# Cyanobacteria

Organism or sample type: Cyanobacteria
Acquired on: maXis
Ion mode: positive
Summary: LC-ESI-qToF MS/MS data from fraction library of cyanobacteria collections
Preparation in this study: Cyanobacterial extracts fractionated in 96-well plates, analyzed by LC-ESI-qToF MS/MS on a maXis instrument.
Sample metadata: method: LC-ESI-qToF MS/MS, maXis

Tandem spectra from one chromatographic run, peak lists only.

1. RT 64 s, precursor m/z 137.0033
90.984 (61)
97.993 (477)
100.008 (131)
106.998 (745)
109.006 (60)
116.004 (1000)
117.001 (66)
125.011 (170)
127.036 (62)
134.979 (113)

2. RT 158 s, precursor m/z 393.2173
62.007 (429)
153.132 (375)
187.987 (429)
192.003 (402)
211.091 (1000)
231.936 (393)
243.109 (402)
255.003 (402)
265.152 (420)
383.662 (464)

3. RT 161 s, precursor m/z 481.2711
221.096 (1000)
241.109 (932)
257.994 (882)
272.094 (763)
382.919 (916)
387.038 (864)
391.279 (864)
400.884 (898)
412.880 (864)
479.248 (950)

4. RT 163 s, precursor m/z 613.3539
193.089 (723)
299.112 (771)
325.152 (844)
329.134 (651)
333.052 (1000)
400.788 (699)
401.115 (663)
419.143 (699)
463.076 (687)
610.302 (1000)

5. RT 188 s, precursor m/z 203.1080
131.046 (727)
141.055 (897)
145.100 (840)
149.873 (557)
151.048 (500)
155.069 (566)
162.974 (1000)
163.038 (623)
180.066 (547)
189.123 (651)

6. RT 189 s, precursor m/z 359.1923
181.121 (1000)
191.105 (850)
209.071 (567)
248.131 (735)
249.236 (646)
253.075 (655)
261.149 (761)
317.135 (779)
357.138 (788)
357.172 (576)

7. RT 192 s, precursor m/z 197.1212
109.096 (168)
127.114 (138)
134.016 (115)
142.067 (123)
145.045 (135)
163.110 (242)
177.058 (119)
181.121 (1000)
195.051 (162)
195.121 (111)

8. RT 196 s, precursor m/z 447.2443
231.139 (277)
259.130 (252)
265.140 (703)
266.145 (448)
267.155 (455)
269.141 (277)
385.152 (235)
405.187 (274)
433.221 (252)
445.224 (1000)

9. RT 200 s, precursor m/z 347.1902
151.072 (252)
177.090 (188)
203.104 (323)
229.118 (268)
267.160 (211)
271.178 (236)
285.173 (204)
299.112 (256)
331.190 (281)
345.167 (1000)

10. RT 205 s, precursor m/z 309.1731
131.083 (254)
213.111 (118)
230.961 (140)
233.115 (319)
247.125 (136)
249.113 (120)
289.180 (134)
291.153 (314)
307.149 (1000)
307.183 (256)

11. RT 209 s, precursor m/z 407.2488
138.097 (130)
187.071 (151)
293.103 (186)
302.157 (136)
327.157 (147)
361.203 (181)
365.190 (201)
367.220 (138)
389.227 (220)
405.224 (1000)

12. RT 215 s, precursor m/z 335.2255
134.120 (205)
158.118 (191)
160.030 (198)
187.159 (205)
224.113 (285)
241.038 (201)
248.145 (228)
290.077 (218)
293.108 (211)
333.201 (1000)

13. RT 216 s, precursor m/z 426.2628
151.114 (415)
210.074 (300)
223.095 (495)
247.129 (285)
322.164 (282)
347.185 (289)
379.209 (747)
387.176 (350)
423.233 (1000)
424.241 (780)

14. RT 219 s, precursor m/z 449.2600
109.078 (169)
205.096 (155)
269.955 (158)
343.205 (152)
363.199 (172)
384.669 (161)
403.205 (352)
429.220 (180)
433.274 (180)
447.234 (1000)

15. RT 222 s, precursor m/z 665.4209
279.153 (482)
281.169 (333)
339.003 (351)
361.188 (375)
389.222 (369)
407.236 (1000)
428.221 (339)
529.626 (345)
607.408 (423)
663.328 (429)

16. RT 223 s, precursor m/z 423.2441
177.085 (304)
339.230 (201)
345.167 (291)
347.180 (475)
349.190 (224)
361.188 (278)
367.191 (197)
377.191 (458)
420.276 (294)
421.218 (1000)

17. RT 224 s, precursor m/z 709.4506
261.120 (379)
329.170 (608)
379.200 (406)
387.184 (432)
389.250 (1000)
393.266 (419)
424.178 (419)
437.190 (716)
506.699 (379)
637.061 (392)

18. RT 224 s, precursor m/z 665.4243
125.060 (430)
136.979 (430)
165.126 (461)
225.085 (484)
315.195 (422)
319.140 (586)
349.189 (633)
363.129 (430)
393.260 (1000)
407.237 (930)

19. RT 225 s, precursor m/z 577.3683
107.007 (518)
165.138 (473)
175.098 (473)
186.158 (573)
281.111 (500)
369.091 (473)
396.739 (518)
411.114 (591)
483.254 (482)
575.270 (1000)

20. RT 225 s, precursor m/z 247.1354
124.991 (798)
146.848 (631)
185.116 (798)
185.137 (679)
195.082 (631)
197.078 (619)
205.078 (1000)
214.074 (643)
216.102 (631)
225.145 (631)

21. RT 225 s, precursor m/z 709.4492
145.108 (376)
366.667 (293)
385.197 (326)
389.230 (331)
393.253 (448)
402.069 (315)
404.211 (392)
437.192 (1000)
523.393 (304)
596.544 (293)

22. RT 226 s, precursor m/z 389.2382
149.091 (885)
164.076 (897)
183.042 (724)
185.051 (931)
187.112 (1000)
189.056 (690)
261.149 (758)
301.997 (713)
345.234 (920)
387.210 (713)

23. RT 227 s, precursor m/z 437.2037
185.152 (535)
237.143 (510)
261.143 (936)
275.080 (554)
291.159 (720)
319.149 (777)
357.198 (611)
359.256 (726)
397.176 (503)
435.264 (1000)

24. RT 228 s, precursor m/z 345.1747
151.072 (831)
157.098 (534)
177.087 (544)
185.092 (554)
215.178 (544)
229.122 (633)
265.138 (534)
325.149 (534)
343.146 (1000)
343.179 (762)

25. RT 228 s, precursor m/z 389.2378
161.130 (278)
169.102 (326)
191.137 (313)
221.115 (265)
289.175 (413)
331.187 (278)
334.285 (261)
345.238 (287)
351.184 (252)
387.214 (1000)

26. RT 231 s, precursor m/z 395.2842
113.053 (121)
123.045 (112)
163.105 (82)
182.112 (82)
247.097 (89)
275.169 (84)
319.190 (98)
392.259 (95)
393.178 (96)
393.260 (1000)

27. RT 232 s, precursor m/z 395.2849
133.104 (314)
189.127 (189)
246.126 (186)
255.090 (183)
263.910 (199)
278.149 (183)
301.220 (186)
315.196 (231)
319.148 (189)
393.260 (1000)

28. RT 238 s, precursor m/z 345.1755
132.910 (634)
136.050 (578)
175.169 (556)
188.101 (567)
249.151 (644)
251.133 (733)
271.125 (1000)
273.208 (600)
303.164 (867)
343.183 (711)

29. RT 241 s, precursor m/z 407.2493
205.080 (451)
249.143 (224)
277.172 (208)
313.181 (234)
345.237 (302)
361.196 (766)
387.219 (210)
389.231 (241)
390.237 (233)
405.223 (1000)

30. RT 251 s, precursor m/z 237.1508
133.102 (410)
149.095 (634)
153.126 (366)
161.094 (444)
162.971 (585)
179.102 (1000)
181.121 (746)
197.018 (380)
199.132 (551)
235.127 (688)

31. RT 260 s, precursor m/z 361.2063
135.122 (291)
151.038 (277)
163.106 (267)
193.085 (267)
267.032 (505)
277.114 (325)
285.041 (500)
324.027 (432)
359.178 (685)
359.232 (1000)

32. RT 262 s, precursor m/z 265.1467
123.078 (537)
196.931 (364)
201.077 (346)
203.175 (488)
219.100 (1000)
247.189 (340)
249.195 (617)
253.097 (370)
259.082 (327)
263.157 (457)

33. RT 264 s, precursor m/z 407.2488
205.082 (288)
263.156 (141)
303.154 (292)
304.155 (145)
319.186 (184)
329.171 (447)
361.197 (292)
387.216 (203)
389.224 (246)
405.223 (1000)

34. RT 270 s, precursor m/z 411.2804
193.100 (245)
209.112 (500)
271.166 (218)
283.220 (210)
305.174 (218)
323.181 (1000)
324.184 (255)
356.190 (207)
393.262 (302)
409.248 (422)

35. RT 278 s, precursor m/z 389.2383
145.097 (206)
233.151 (416)
247.128 (230)
277.155 (329)
288.160 (197)
313.178 (217)
315.170 (206)
347.183 (326)
373.230 (200)
387.212 (1000)

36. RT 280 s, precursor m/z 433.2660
121.101 (294)
205.078 (203)
333.201 (208)
345.164 (196)
355.149 (184)
369.235 (189)
413.228 (294)
417.259 (210)
430.230 (446)
431.238 (1000)

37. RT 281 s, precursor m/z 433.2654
215.108 (341)
226.955 (358)
305.856 (241)
345.161 (301)
369.228 (270)
371.264 (245)
385.197 (298)
415.242 (263)
430.239 (365)
431.238 (1000)

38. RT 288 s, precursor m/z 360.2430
97.021 (519)
106.073 (509)
131.082 (821)
134.098 (1000)
166.069 (642)
211.800 (538)
263.165 (745)
328.212 (802)
329.208 (613)
331.185 (547)

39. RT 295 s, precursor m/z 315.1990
158.962 (562)
171.110 (438)
188.082 (471)
207.113 (438)
260.088 (446)
275.202 (603)
277.107 (653)
295.116 (636)
313.133 (859)
313.172 (1000)

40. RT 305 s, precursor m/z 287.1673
121.101 (838)
172.067 (561)
177.065 (512)
220.934 (691)
227.119 (504)
238.969 (504)
249.145 (1000)
267.214 (593)
269.225 (618)
285.218 (610)

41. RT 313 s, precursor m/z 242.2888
104.889 (269)
147.022 (249)
159.115 (249)
162.970 (1000)
170.083 (264)
182.072 (284)
191.074 (360)
200.783 (254)
225.070 (279)
229.759 (254)

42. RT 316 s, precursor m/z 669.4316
287.099 (355)
301.175 (1000)
313.082 (434)
345.247 (421)
347.206 (513)
391.251 (553)
395.269 (382)
431.224 (362)
435.210 (355)
480.427 (401)

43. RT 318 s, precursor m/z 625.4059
116.118 (350)
189.132 (337)
201.040 (344)
231.131 (331)
259.144 (344)
290.152 (389)
295.123 (427)
295.171 (401)
301.176 (1000)
389.010 (312)

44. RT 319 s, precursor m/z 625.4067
153.978 (334)
199.092 (427)
251.163 (340)
277.004 (427)
292.026 (373)
301.176 (1000)
366.152 (353)
480.772 (387)
604.268 (400)
623.388 (334)

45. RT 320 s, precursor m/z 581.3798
207.021 (81)
259.133 (147)
295.155 (82)
301.176 (1000)
302.178 (245)
303.192 (94)
412.697 (86)
559.751 (85)
563.358 (92)
579.315 (112)

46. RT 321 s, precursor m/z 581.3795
165.128 (148)
221.185 (154)
277.160 (175)
279.194 (199)
281.150 (249)
293.172 (148)
295.160 (161)
301.179 (1000)
313.169 (283)
487.353 (146)

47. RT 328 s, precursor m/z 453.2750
131.038 (646)
131.092 (616)
156.035 (626)
177.016 (545)
215.144 (545)
259.076 (535)
305.223 (565)
415.071 (667)
450.288 (707)
451.262 (1000)

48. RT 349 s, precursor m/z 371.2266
85.965 (459)
119.091 (467)
145.059 (664)
147.079 (500)
153.088 (1000)
171.113 (475)
249.218 (721)
313.178 (729)
369.204 (754)
371.225 (729)

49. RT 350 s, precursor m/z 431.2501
193.081 (129)
233.117 (298)
239.104 (151)
273.146 (598)
274.147 (186)
285.144 (367)
329.169 (242)
385.199 (1000)
397.235 (203)
429.263 (135)

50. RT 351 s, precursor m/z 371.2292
149.102 (568)
175.111 (696)
201.122 (536)
211.059 (784)
293.207 (696)
314.180 (592)
335.256 (592)
354.340 (672)
369.211 (1000)
369.240 (576)

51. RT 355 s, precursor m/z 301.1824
133.085 (576)
173.129 (554)
197.129 (1000)
259.127 (652)
261.124 (620)
261.150 (587)
274.945 (565)
275.210 (565)
283.207 (848)
299.188 (587)

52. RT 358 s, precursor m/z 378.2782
135.052 (97)
165.131 (107)
207.091 (129)
247.132 (117)
303.190 (1000)
311.089 (129)
313.179 (102)
339.212 (102)
375.242 (202)
376.254 (286)

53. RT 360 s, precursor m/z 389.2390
187.072 (385)
235.145 (359)
249.141 (495)
265.149 (355)
293.168 (315)
303.192 (436)
313.177 (1000)
343.187 (971)
344.190 (330)
387.210 (872)

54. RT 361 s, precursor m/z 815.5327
105.068 (529)
303.188 (1000)
304.199 (490)
390.234 (817)
397.183 (558)
413.074 (548)
416.235 (577)
431.238 (644)
433.247 (615)
603.222 (519)

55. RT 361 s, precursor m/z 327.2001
145.060 (573)
147.114 (629)
183.045 (584)
211.044 (629)
213.849 (596)
243.045 (562)
248.100 (562)
255.093 (573)
285.143 (1000)
289.178 (955)

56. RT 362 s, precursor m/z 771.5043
110.030 (395)
124.951 (455)
189.087 (448)
220.948 (425)
304.201 (410)
347.109 (455)
362.174 (425)
389.225 (1000)
390.232 (874)
769.361 (403)

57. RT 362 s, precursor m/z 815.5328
153.023 (671)
371.181 (602)
389.231 (1000)
393.180 (614)
407.232 (898)
408.234 (648)
432.048 (580)
433.264 (875)
503.157 (750)
739.884 (602)

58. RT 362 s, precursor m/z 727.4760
124.090 (604)
303.191 (729)
304.198 (1000)
345.167 (771)
379.220 (625)
415.249 (760)
419.184 (698)
447.251 (656)
479.241 (688)
521.255 (698)

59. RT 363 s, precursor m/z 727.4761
105.085 (481)
191.144 (472)
227.093 (491)
308.186 (528)
327.186 (774)
331.757 (491)
377.268 (1000)
413.230 (906)
421.756 (538)
725.339 (613)

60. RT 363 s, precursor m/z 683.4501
327.193 (1000)
335.124 (472)
371.225 (539)
373.230 (554)
377.263 (446)
389.229 (477)
407.237 (436)
408.249 (426)
562.618 (354)
681.344 (446)
